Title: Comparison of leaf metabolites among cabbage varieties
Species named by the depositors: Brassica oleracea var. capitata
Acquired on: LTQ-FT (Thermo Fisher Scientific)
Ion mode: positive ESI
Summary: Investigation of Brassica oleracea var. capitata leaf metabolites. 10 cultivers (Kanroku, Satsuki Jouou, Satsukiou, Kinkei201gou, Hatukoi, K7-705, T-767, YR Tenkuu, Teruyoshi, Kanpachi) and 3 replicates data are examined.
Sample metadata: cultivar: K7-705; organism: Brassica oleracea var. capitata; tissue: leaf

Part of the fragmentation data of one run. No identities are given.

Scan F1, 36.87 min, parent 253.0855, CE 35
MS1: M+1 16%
129.0828 (12)
151.1409 (100)
152.1789 (7)
166.0704 (3)
167.0837 (2)
168.1182 (3)
179.1147 (5)
197.0199 (3)
225.0792 (8)
238.1288 (13)
239.2706 (4)

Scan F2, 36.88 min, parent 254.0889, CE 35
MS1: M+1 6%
129.0852 (5)
129.9369 (3)
142.1124 (3)
148.9465 (2)
151.0758 (100)
152.1611 (71)
153.1409 (8)
168.0648 (4)
170.0390 (3)
177.0754 (2)
179.0675 (5)
184.1280 (3)
186.1530 (6)
198.0605 (4)
226.1183 (15)
238.0825 (5)
239.2188 (23)
240.1067 (2)

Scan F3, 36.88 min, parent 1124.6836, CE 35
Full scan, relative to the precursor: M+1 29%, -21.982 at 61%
864.5450 (3)
994.5352 (3)
995.5747 (6)
1038.6228 (3)
1065.6692 (31)
1066.6268 (100)
1067.6919 (2)
1096.6342 (5)
1105.8018 (8)
1106.6069 (23)

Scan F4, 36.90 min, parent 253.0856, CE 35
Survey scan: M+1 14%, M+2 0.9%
103.0555 (5)
129.1242 (10)
151.1199 (100)
152.0963 (5)
157.1307 (3)
167.1044 (4)
179.0186 (4)
207.1812 (2)
225.2444 (10)
238.0552 (15)
239.0673 (3)

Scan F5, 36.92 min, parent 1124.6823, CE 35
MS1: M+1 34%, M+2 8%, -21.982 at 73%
863.5774 (2)
994.5598 (6)
995.6172 (7)
1037.6154 (3)
1038.6282 (4)
1065.6323 (84)
1066.6168 (100)
1095.6235 (3)
1096.6381 (4)
1105.7058 (19)
1106.6741 (24)

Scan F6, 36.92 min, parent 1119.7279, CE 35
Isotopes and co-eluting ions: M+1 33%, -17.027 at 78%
341.1899 (14)
430.3846 (15)
485.4025 (4)
490.6543 (7)
584.5607 (20)
654.3005 (21)
691.3126 (11)
724.9132 (17)
744.3009 (27)
757.5634 (7)
807.6584 (6)
956.3749 (7)
957.3622 (21)
990.6870 (23)
994.1584 (4)
1008.8605 (22)
1061.7517 (21)
1101.7703 (100)

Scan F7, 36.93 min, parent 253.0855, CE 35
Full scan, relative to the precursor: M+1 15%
123.1404 (2)
151.1349 (100)
157.1728 (3)
167.0976 (5)
179.1799 (2)
185.1122 (5)
207.2133 (3)
225.1978 (8)
238.1391 (12)

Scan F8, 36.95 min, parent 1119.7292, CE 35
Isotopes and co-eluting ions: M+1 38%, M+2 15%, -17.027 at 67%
498.5855 (26)
503.3791 (35)
602.3358 (25)
797.6360 (20)
826.7058 (36)
828.4261 (19)
863.5461 (16)
911.2107 (47)
956.7916 (36)
988.8257 (29)
1011.6846 (97)
1051.5446 (38)
1061.7579 (35)
1073.7046 (8)
1091.9829 (39)
1101.4670 (100)

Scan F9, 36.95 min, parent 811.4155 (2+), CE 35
666.2288 (12)
680.1102 (54)
680.9930 (10)
722.3994 (6)
723.1015 (10)
728.0413 (5)
736.5718 (100)
737.4257 (23)
788.0876 (15)
789.0179 (5)
793.2612 (8)
801.7628 (6)
1065.3984 (7)
1066.4141 (5)
1164.4944 (17)
1165.5151 (11)
1221.5681 (6)
1222.5280 (7)

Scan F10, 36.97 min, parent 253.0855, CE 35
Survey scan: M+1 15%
129.1079 (20)
141.1478 (2)
151.0990 (100)
152.1820 (6)
185.1061 (5)
197.1269 (6)
225.1331 (5)
238.1996 (13)
239.1083 (6)

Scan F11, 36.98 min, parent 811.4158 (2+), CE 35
666.1882 (16)
680.2011 (51)
681.0499 (16)
722.7399 (13)
728.4822 (5)
736.6739 (100)
737.4863 (28)
788.3140 (15)
788.9936 (7)
793.2050 (8)
793.9545 (9)
801.8950 (6)
1065.4790 (6)
1066.4934 (8)
1164.4995 (10)
1165.6022 (16)
1166.6892 (5)
1222.5934 (6)

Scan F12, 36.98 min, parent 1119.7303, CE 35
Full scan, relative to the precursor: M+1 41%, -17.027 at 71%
359.2699 (17)
588.6747 (33)
630.3481 (33)
632.3770 (12)
681.5043 (31)
706.5229 (58)
736.0977 (17)
777.7525 (67)
816.2878 (51)
863.2451 (14)
880.8899 (36)
948.7274 (71)
957.3212 (63)
1049.2385 (14)
1075.5132 (100)
1101.2998 (9)
1102.7080 (40)

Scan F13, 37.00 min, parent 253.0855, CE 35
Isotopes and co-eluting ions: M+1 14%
103.0705 (3)
129.1430 (5)
151.1417 (100)
167.1913 (2)
169.1443 (3)
182.0339 (3)
185.2402 (4)
225.1425 (10)
235.1882 (4)
237.9917 (20)
239.1960 (7)

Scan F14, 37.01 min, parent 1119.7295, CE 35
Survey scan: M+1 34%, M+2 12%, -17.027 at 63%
491.4014 (18)
597.4885 (26)
663.9076 (100)
777.3266 (37)
796.2051 (37)
830.5114 (97)
832.5906 (30)
860.6134 (40)
911.0089 (93)
939.1523 (19)
957.2250 (67)
992.9152 (38)
1013.3131 (43)
1056.1895 (21)
1075.7844 (53)
1092.8168 (9)
1101.3811 (53)
1102.3054 (49)

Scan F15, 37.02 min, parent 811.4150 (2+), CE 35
665.8019 (11)
666.5248 (14)
680.0666 (80)
681.0278 (13)
722.6594 (22)
728.2430 (8)
736.3350 (85)
736.9917 (100)
787.8411 (20)
788.5710 (21)
793.1939 (11)
801.7068 (11)
994.3870 (7)
1065.5358 (11)
1066.5806 (8)
1164.5366 (28)
1165.5342 (17)
1221.6208 (10)

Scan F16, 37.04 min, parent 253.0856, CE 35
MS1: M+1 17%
129.0567 (13)
146.1407 (2)
151.0737 (100)
152.1020 (4)
167.1019 (5)
225.1219 (7)
235.1763 (2)
238.1418 (9)
239.2062 (4)

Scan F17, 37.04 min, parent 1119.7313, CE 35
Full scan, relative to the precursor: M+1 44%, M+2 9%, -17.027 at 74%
640.4385 (14)
787.2652 (14)
810.9630 (30)
920.6963 (8)
945.6625 (44)
957.4208 (100)
1006.7900 (11)
1008.3350 (10)
1035.4102 (11)
1075.5986 (17)
1076.8037 (36)
1091.9210 (24)

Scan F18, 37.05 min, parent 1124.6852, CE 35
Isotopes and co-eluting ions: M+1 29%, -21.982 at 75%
994.5630 (4)
995.6260 (7)
1038.6772 (3)
1065.6438 (48)
1066.6360 (100)
1096.6674 (3)
1105.7374 (12)
1106.6482 (26)

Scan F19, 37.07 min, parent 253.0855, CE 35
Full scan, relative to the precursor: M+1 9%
103.1251 (3)
129.1084 (5)
151.0475 (100)
167.1661 (6)
179.2185 (7)
181.2185 (2)
185.0718 (5)
196.8331 (6)
225.2188 (11)
235.0598 (6)
238.0928 (12)
239.1201 (3)

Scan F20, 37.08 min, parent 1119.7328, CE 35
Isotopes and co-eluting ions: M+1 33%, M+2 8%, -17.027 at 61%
372.2142 (100)
491.2733 (25)
621.1068 (40)
654.4987 (12)
681.1111 (17)
763.6160 (23)
909.8417 (33)
949.8470 (14)
956.1362 (41)
983.3104 (23)
1013.8702 (53)
1070.2559 (79)
1091.8060 (93)
1103.4103 (15)

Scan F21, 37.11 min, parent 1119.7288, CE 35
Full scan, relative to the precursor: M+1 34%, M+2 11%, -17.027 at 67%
529.0526 (18)
605.2067 (28)
616.0688 (11)
666.3609 (12)
763.4080 (49)
794.7743 (14)
828.2871 (91)
829.9172 (59)
896.6735 (10)
938.7144 (56)
956.1576 (15)
957.1941 (41)
1086.9641 (100)
1088.5227 (12)
1100.8816 (54)

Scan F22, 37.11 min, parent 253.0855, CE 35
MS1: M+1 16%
86.0881 (3)
105.0390 (2)
129.1106 (11)
151.1302 (100)
165.0931 (6)
167.0458 (7)
169.1315 (7)
197.1309 (8)
210.1133 (2)
225.2335 (13)
235.1079 (5)
238.1316 (23)
239.1886 (10)

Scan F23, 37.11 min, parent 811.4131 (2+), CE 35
666.1313 (11)
680.0815 (44)
680.9997 (10)
722.6221 (13)
723.5910 (5)
736.6453 (100)
737.5048 (14)
787.8091 (7)
788.5107 (12)
793.1596 (5)
793.9611 (5)
994.4706 (4)
1065.5004 (6)
1066.5029 (5)
1164.5498 (15)
1165.4965 (14)
1221.5564 (5)
1222.5872 (5)

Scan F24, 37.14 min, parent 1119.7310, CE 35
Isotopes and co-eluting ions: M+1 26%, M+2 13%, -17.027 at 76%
584.5370 (13)
633.4025 (7)
722.3850 (18)
725.2571 (9)
741.5410 (17)
780.2188 (10)
794.2169 (16)
810.7694 (62)
828.4288 (41)
873.2648 (7)
947.2325 (22)
957.2656 (13)
963.2164 (8)
964.5522 (9)
1088.1113 (15)
1091.6508 (17)
1101.2775 (8)
1102.6516 (100)

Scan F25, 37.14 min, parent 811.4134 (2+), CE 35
666.1622 (18)
680.1150 (65)
680.9487 (14)
722.7722 (16)
736.3681 (79)
737.0058 (100)
738.0077 (7)
788.1641 (28)
789.1068 (7)
793.1934 (8)
794.0956 (7)
801.8010 (12)
1065.5352 (9)
1066.5204 (6)
1164.5266 (20)
1165.5649 (18)
1221.4922 (10)
1222.5710 (8)

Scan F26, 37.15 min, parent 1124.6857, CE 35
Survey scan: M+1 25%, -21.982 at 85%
863.6049 (2)
994.6626 (6)
995.6228 (7)
1037.6344 (2)
1038.6091 (4)
1065.6943 (76)
1066.6427 (100)
1095.5994 (3)
1096.7100 (3)
1105.6824 (19)
1106.6364 (27)

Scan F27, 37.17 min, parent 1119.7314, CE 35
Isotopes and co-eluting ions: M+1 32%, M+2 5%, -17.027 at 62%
756.3762 (70)
799.4296 (30)
809.3838 (26)
821.4600 (37)
849.5958 (53)
853.6825 (46)
948.3470 (52)
957.1001 (92)
964.9628 (35)
989.7974 (40)
1007.9500 (100)
1027.3392 (38)
1055.3608 (16)
1087.6294 (67)
1091.7502 (21)
1100.9600 (12)

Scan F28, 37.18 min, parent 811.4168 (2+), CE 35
665.7411 (7)
666.5090 (7)
680.0928 (46)
681.0152 (11)
722.7377 (11)
727.7626 (5)
736.6089 (100)
737.4758 (19)
787.8732 (9)
788.5926 (13)
794.0263 (5)
801.7495 (4)
1065.4879 (6)
1066.4908 (5)
1164.5635 (15)
1165.5490 (12)
1221.6562 (7)
1222.6045 (6)

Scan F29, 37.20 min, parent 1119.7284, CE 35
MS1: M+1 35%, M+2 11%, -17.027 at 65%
652.5497 (25)
778.3856 (24)
794.6985 (50)
796.1788 (15)
857.8418 (36)
910.6490 (26)
957.1681 (43)
962.6774 (59)
1008.4576 (41)
1044.3265 (42)
1087.4453 (100)
1091.4274 (61)

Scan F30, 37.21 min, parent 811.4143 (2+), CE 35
665.8217 (8)
666.4630 (11)
680.1754 (52)
680.9383 (19)
722.7427 (17)
728.0829 (10)
736.4344 (64)
737.2193 (100)
787.8640 (6)
788.5195 (27)
793.2836 (10)
793.9818 (5)
1065.5520 (6)
1066.5337 (8)
1164.5571 (17)
1165.5975 (20)
1221.5730 (8)
1222.5388 (10)

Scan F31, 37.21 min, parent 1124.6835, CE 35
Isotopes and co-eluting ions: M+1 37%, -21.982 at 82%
863.4115 (2)
994.5651 (4)
995.5590 (8)
1037.7012 (2)
1038.6439 (4)
1065.6101 (59)
1066.6094 (100)
1067.5288 (3)
1096.7513 (3)
1105.6255 (12)
1106.6619 (25)

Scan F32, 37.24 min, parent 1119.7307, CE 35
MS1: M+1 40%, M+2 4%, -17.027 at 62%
722.2659 (46)
803.4916 (10)
804.6755 (21)
819.5262 (18)
837.1903 (100)
877.6328 (51)
957.2043 (8)
971.9449 (23)
1032.4589 (24)
1055.3679 (8)
1061.7546 (7)

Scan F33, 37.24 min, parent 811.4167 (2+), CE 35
666.0936 (11)
679.8016 (20)
680.5189 (34)
722.6956 (12)
736.6325 (100)
737.4389 (21)
787.8520 (5)
788.4777 (18)
793.2784 (7)
794.0317 (5)
994.3737 (4)
1065.4882 (4)
1066.4840 (6)
1164.5015 (14)
1165.5105 (14)
1166.5353 (4)
1221.6106 (5)
1222.5621 (5)

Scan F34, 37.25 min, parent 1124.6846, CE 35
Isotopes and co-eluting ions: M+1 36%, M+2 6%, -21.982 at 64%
864.5409 (2)
994.6177 (4)
995.6371 (6)
1038.6135 (4)
1065.6271 (51)
1066.6189 (100)
1067.6143 (2)
1096.6646 (4)
1105.6406 (11)
1106.6099 (27)

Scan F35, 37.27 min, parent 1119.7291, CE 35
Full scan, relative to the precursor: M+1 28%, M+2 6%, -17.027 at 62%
417.1223 (43)
485.4622 (68)
701.9384 (47)
724.7606 (21)
811.4449 (24)
829.8219 (85)
843.3219 (21)
930.9973 (23)
939.4938 (46)
956.6593 (50)
1005.3080 (40)
1009.2687 (39)
1055.3945 (46)
1075.7440 (18)
1083.3501 (49)
1088.0256 (100)
1092.5801 (23)
1101.7621 (24)

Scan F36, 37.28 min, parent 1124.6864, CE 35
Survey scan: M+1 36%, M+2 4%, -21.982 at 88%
864.6039 (2)
994.5688 (2)
995.6096 (6)
1038.7073 (3)
1065.6633 (34)
1066.6240 (100)
1067.5751 (2)
1096.7085 (4)
1105.7317 (9)
1106.6350 (22)

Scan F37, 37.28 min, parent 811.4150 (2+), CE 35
665.8298 (5)
666.4689 (9)
679.8370 (19)
680.4752 (32)
722.7217 (14)
727.6426 (4)
736.6413 (100)
737.4455 (21)
788.2048 (16)
788.9066 (4)
793.4717 (12)
801.6578 (4)
1065.4902 (7)
1066.4929 (4)
1164.5042 (13)
1165.5626 (14)
1221.5933 (6)
1222.6216 (6)

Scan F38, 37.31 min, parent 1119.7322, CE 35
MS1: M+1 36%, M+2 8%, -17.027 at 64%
379.0280 (37)
434.7025 (59)
502.1776 (13)
682.4141 (23)
771.5891 (18)
777.4602 (15)
810.9939 (60)
828.5768 (51)
896.4580 (12)
939.0281 (9)
956.9938 (100)
961.6006 (22)
1061.6443 (54)
1076.7484 (19)
1091.4211 (38)

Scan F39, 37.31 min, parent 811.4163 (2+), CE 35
666.1774 (13)
679.8582 (18)
680.5300 (37)
722.4876 (7)
723.0922 (9)
736.6971 (100)
737.4884 (34)
788.2546 (14)
789.0521 (8)
793.3094 (7)
794.1253 (7)
801.7669 (5)
995.3452 (4)
1065.5142 (6)
1066.4680 (6)
1164.5009 (11)
1165.6191 (16)
1222.6021 (4)

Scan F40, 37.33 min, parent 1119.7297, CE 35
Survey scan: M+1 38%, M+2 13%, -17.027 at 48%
410.2692 (29)
432.5215 (58)
640.5687 (25)
688.4016 (26)
745.4691 (19)
809.3762 (28)
810.5702 (47)
828.3936 (63)
829.6663 (34)
837.4092 (73)
939.4685 (29)
957.3097 (100)
966.0111 (35)
978.3387 (16)
1020.8420 (24)
1083.4742 (17)
1086.9507 (67)
1087.7272 (22)

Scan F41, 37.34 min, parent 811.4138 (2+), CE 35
666.1028 (17)
680.1367 (67)
680.9829 (18)
722.6743 (16)
723.4495 (6)
728.0779 (7)
736.4438 (78)
737.2069 (100)
787.8185 (10)
788.5261 (23)
793.3027 (10)
794.0248 (6)
1065.4603 (7)
1066.5013 (7)
1164.5198 (21)
1165.4907 (21)
1221.6300 (7)
1222.6084 (9)

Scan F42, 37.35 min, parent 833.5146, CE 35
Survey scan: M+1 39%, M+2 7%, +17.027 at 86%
317.1511 (27)
554.3228 (59)
555.2999 (16)
573.3568 (82)
577.2645 (21)
702.9761 (32)
752.0411 (21)
759.0519 (37)
789.3941 (14)
793.3143 (27)
808.0338 (26)
809.3321 (100)
810.2183 (44)
810.9509 (27)
811.8748 (27)
815.2038 (27)
817.1024 (16)
817.8810 (13)

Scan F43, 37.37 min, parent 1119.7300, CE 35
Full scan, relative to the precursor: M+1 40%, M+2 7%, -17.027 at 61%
360.2885 (4)
617.6934 (17)
685.5505 (17)
708.2184 (7)
828.2803 (100)
853.9553 (7)
867.7024 (21)
921.2395 (13)
935.4124 (20)
939.4495 (8)
957.3413 (81)
990.3870 (51)
1087.0723 (42)
1091.6912 (51)

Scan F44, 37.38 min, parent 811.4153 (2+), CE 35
666.0766 (14)
679.8408 (24)
680.5623 (35)
722.6926 (13)
727.7579 (5)
736.6380 (100)
737.5233 (26)
788.1920 (17)
789.0440 (5)
793.5121 (12)
801.7772 (5)
1065.4707 (6)
1066.4600 (5)
1164.5762 (16)
1165.5471 (9)
1166.6062 (5)
1221.5485 (5)
1222.5787 (7)

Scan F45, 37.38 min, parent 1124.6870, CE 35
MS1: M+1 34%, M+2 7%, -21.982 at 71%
863.5005 (2)
864.5914 (2)
994.5537 (7)
995.6578 (8)
1037.6877 (3)
1038.6841 (4)
1065.6582 (95)
1066.6455 (100)
1095.5870 (3)
1096.5825 (4)
1105.6232 (23)
1106.6305 (28)

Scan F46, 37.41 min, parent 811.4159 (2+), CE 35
666.1843 (15)
680.1088 (59)
681.0344 (14)
722.6746 (15)
728.3419 (4)
736.3173 (62)
737.0302 (100)
788.1249 (22)
788.9131 (5)
793.2975 (12)
801.7355 (9)
994.4641 (4)
1065.5544 (8)
1066.5984 (6)
1164.5452 (20)
1165.5299 (17)
1221.5996 (9)
1222.5760 (8)

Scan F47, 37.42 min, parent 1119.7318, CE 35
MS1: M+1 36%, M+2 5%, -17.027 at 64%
491.8933 (12)
496.2322 (6)
552.1956 (3)
650.5375 (6)
715.3792 (9)
796.3078 (6)
828.3739 (50)
829.5303 (21)
843.4144 (9)
891.3694 (6)
910.7061 (6)
915.4303 (15)
957.2437 (100)
962.7941 (10)
971.4923 (4)
990.4946 (27)
1087.2124 (19)
1092.9518 (6)

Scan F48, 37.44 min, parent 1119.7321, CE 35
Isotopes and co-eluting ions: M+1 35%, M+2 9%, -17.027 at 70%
413.2249 (16)
510.4399 (17)
599.6097 (26)
642.3248 (21)
650.3633 (37)
828.1786 (100)
836.2363 (26)
863.8088 (39)
890.6268 (33)
939.5612 (27)
953.3748 (16)
957.4668 (47)
988.6245 (17)
990.0458 (62)
1073.2684 (17)
1075.1633 (24)
1092.6078 (22)
1101.5502 (44)

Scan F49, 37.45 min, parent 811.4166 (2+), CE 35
666.2043 (13)
679.8455 (20)
680.4855 (42)
722.7192 (12)
727.9495 (6)
736.7076 (100)
737.5087 (30)
788.2251 (17)
789.0528 (6)
793.1595 (6)
793.9567 (9)
801.8172 (4)
1065.4907 (5)
1066.4688 (6)
1164.4875 (9)
1165.5444 (18)
1221.5885 (6)
1222.5984 (7)

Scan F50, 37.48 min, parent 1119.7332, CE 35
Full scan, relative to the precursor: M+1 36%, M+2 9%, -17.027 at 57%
335.0703 (36)
449.5325 (37)
487.3060 (34)
505.3807 (29)
544.4941 (39)
650.3179 (45)
710.0669 (60)
795.3168 (66)
810.7418 (87)
828.0099 (23)
878.6930 (29)
957.3859 (73)
963.6204 (32)
990.3965 (100)
1029.4275 (24)
1061.8569 (35)
1101.1643 (69)
1101.8071 (57)

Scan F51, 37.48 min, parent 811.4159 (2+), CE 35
666.0485 (18)
679.8352 (23)
680.4778 (32)
722.3674 (6)
723.0761 (8)
727.9792 (7)
736.6235 (100)
737.4715 (29)
788.1325 (23)
788.9060 (5)
793.6730 (8)
801.7121 (6)
994.5255 (5)
1065.4805 (9)
1164.5111 (16)
1165.5413 (14)
1221.5658 (6)
1222.6311 (7)

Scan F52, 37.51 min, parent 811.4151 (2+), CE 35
665.7928 (5)
666.5963 (14)
679.8885 (21)
680.5269 (50)
722.7810 (15)
723.6227 (5)
728.1050 (5)
736.2877 (25)
736.9925 (100)
788.2523 (18)
789.0986 (7)
793.9389 (5)
1065.3990 (6)
1066.4603 (5)
1164.6272 (10)
1165.5596 (19)
1166.5037 (5)
1222.5300 (8)

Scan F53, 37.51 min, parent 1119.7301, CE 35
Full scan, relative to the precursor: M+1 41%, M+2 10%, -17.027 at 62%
529.2700 (17)
609.4941 (4)
611.0037 (6)
665.3430 (31)
744.1339 (6)
764.3970 (33)
827.9807 (7)
828.5884 (33)
830.0262 (50)
845.5535 (30)
850.5157 (18)
882.5775 (16)
906.9971 (20)
957.2245 (100)
990.0393 (42)
1088.3354 (38)
1091.8755 (6)

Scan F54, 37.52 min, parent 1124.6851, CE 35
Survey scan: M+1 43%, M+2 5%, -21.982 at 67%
994.5697 (5)
995.5756 (6)
1038.6882 (4)
1065.5737 (59)
1066.6289 (100)
1095.6277 (2)
1096.6844 (3)
1105.6538 (14)
1106.6449 (27)

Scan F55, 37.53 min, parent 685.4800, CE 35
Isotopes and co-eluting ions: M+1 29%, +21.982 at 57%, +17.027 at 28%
239.2861 (22)
317.3279 (65)
373.0348 (13)
415.2715 (8)
426.3779 (7)
429.1968 (13)
446.4276 (13)
466.9079 (7)
471.2732 (15)
500.5781 (6)
555.4872 (16)
573.1653 (100)
573.7907 (10)
585.3806 (11)
587.4271 (41)
591.6539 (7)
629.0484 (22)
667.3730 (16)

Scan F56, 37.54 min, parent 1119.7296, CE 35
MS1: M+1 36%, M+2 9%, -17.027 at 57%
394.9483 (28)
504.5631 (53)
505.9848 (17)
618.4170 (49)
666.5992 (18)
796.6101 (53)
831.2072 (33)
837.2406 (69)
838.3186 (67)
893.4355 (20)
957.2717 (47)
960.6051 (26)
1009.7981 (20)
1091.4769 (100)
1101.8013 (30)

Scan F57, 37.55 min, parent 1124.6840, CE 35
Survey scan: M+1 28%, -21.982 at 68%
864.5945 (2)
994.5302 (4)
995.6097 (7)
1037.8413 (2)
1038.6310 (3)
1065.6138 (52)
1066.6270 (100)
1067.5525 (2)
1095.7496 (2)
1096.7803 (4)
1105.6576 (11)
1106.6216 (26)

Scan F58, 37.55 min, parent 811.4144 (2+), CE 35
666.1084 (11)
679.8055 (22)
680.5264 (34)
722.3002 (5)
723.0399 (9)
736.6210 (100)
737.4677 (19)
788.1333 (17)
789.0192 (6)
793.1956 (7)
793.9743 (5)
801.7155 (6)
1065.4514 (6)
1066.4413 (5)
1164.5625 (15)
1165.5648 (13)
1221.5732 (6)
1222.5371 (5)

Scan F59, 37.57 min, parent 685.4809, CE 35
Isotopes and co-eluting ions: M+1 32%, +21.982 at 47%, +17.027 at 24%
286.8582 (11)
316.7358 (11)
374.8696 (11)
422.1479 (10)
429.1417 (11)
473.0270 (9)
513.6235 (7)
523.2490 (9)
539.2206 (12)
573.4626 (100)
587.3942 (81)
603.8813 (13)
605.6291 (8)
620.4359 (8)
629.5013 (11)
643.9870 (10)
649.1808 (12)
667.4028 (44)

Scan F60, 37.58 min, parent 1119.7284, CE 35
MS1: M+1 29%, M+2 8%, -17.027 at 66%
376.0345 (40)
485.5202 (22)
611.4495 (42)
632.7338 (22)
644.4529 (23)
650.4639 (20)
673.6011 (35)
693.1178 (42)
745.5792 (100)
778.7367 (24)
795.2947 (29)
828.4022 (70)
957.3640 (93)
990.3820 (57)
1008.3987 (39)
1021.8315 (18)
1045.6292 (26)
1091.4214 (20)
